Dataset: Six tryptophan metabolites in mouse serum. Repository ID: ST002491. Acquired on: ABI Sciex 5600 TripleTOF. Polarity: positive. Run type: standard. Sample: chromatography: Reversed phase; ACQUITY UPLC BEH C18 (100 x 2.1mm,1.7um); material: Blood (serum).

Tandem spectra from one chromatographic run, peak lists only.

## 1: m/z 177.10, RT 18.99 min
idx                m/z                Relative intensity
1                  91.06              25
2                  94.90              50
3                  135.92             100
4                  177.09             7
5                  177.13             14

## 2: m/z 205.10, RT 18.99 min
idx                m/z                Relative intensity
1                  121.03             50
2                  123.08             100
3                  137.96             53

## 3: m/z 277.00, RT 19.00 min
idx                m/z                Relative intensity
1                  57.07              15
2                  217.87             22
3                  277.12             100
4                  277.17             8
5                  277.22             8

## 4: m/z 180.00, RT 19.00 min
idx                m/z                Relative intensity
1                  93.97              100

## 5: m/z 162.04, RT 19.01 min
idx                m/z                Relative intensity
1                  70.06              12
2                  73.03              100
3                  116.07             16
4                  116.07             48
5                  132.08             12
6                  146.10             6
7                  162.08             32
8                  162.12             45

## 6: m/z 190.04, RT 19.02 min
idx                m/z                Relative intensity
1                  103.96             100
2                  190.17             17

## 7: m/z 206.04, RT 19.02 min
idx                m/z                Relative intensity
1                  124.09             100

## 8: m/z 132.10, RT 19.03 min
idx                m/z                Relative intensity
1                  61.93              6
2                  62.93              100
3                  72.94              5
4                  90.90              21
5                  90.94              6
6                  103.96             35
7                  131.96             9

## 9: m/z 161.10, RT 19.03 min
idx                m/z                Relative intensity
1                  55.93              8
2                  73.93              10
3                  84.96              42
4                  133.07             39
5                  146.09             41
6                  161.10             86
7                  161.12             100

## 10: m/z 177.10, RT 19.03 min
idx                m/z                Relative intensity
1                  94.90              100
2                  135.93             17
3                  135.93             26
4                  149.03             67
5                  177.10             13

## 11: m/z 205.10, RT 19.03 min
idx                m/z                Relative intensity
1                  123.08             29
2                  149.02             43
3                  205.18             100

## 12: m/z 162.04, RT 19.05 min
idx                m/z                Relative intensity
1                  58.94              11
2                  70.07              12
3                  72.80              5
4                  73.03              100
5                  98.96              22
6                  116.07             60
7                  162.06             11
8                  162.07             20
9                  162.11             7
10                 162.13             21

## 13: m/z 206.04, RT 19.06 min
idx                m/z                Relative intensity
1                  73.03              15
2                  124.08             26
3                  206.11             100

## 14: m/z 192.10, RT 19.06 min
idx                m/z                Relative intensity
1                  151.04             22
2                  192.14             100

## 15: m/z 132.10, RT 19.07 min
idx                m/z                Relative intensity
1                  62.93              100
2                  72.94              6
3                  90.90              27
4                  90.94              5
5                  103.96             47
6                  131.97             8

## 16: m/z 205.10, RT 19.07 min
idx                m/z                Relative intensity
1                  123.08             100
2                  205.09             23

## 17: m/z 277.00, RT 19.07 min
idx                m/z                Relative intensity
1                  235.17             23
2                  277.10             100
3                  277.15             17
4                  277.17             42

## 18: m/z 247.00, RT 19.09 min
idx                m/z                Relative intensity
1                  124.09             25
2                  247.09             100
3                  247.13             29
4                  247.15             71
5                  247.16             47
6                  247.21             71
7                  247.24             47

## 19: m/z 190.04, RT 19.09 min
idx                m/z                Relative intensity
1                  62.93              100

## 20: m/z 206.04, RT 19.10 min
idx                m/z                Relative intensity
1                  73.03              100

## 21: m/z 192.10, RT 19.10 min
idx                m/z                Relative intensity
1                  105.96             100

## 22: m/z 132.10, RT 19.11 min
idx                m/z                Relative intensity
1                  55.93              11
2                  62.93              100
3                  90.90              27
4                  103.95             34
5                  131.93             14
6                  131.96             22
7                  132.00             7

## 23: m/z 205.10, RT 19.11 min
idx                m/z                Relative intensity
1                  205.12             100

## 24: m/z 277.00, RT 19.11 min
idx                m/z                Relative intensity
1                  115.01             21
2                  277.10             100
3                  277.13             67

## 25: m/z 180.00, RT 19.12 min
idx                m/z                Relative intensity
1                  106.07             100

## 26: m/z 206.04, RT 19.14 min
idx                m/z                Relative intensity
1                  73.03              100

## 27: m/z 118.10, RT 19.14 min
idx                m/z                Relative intensity
1                  55.94              4
2                  58.06              100
3                  59.07              22
4                  59.93              13
5                  61.93              8
6                  71.93              9
7                  72.94              41
8                  76.93              8
9                  76.93              6
10                 89.93              11
11                 89.94              16
12                 118.09             85

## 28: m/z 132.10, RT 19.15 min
idx                m/z                Relative intensity
1                  55.94              9
2                  62.93              100
3                  62.99              7
4                  71.94              5
5                  90.90              27
6                  103.95             17
7                  103.96             9
8                  131.93             13
9                  131.96             8

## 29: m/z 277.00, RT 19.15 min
idx                m/z                Relative intensity
1                  123.04             38
2                  277.11             57
3                  277.12             29
4                  277.14             100

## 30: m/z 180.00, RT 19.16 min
idx                m/z                Relative intensity
1                  138.97             100
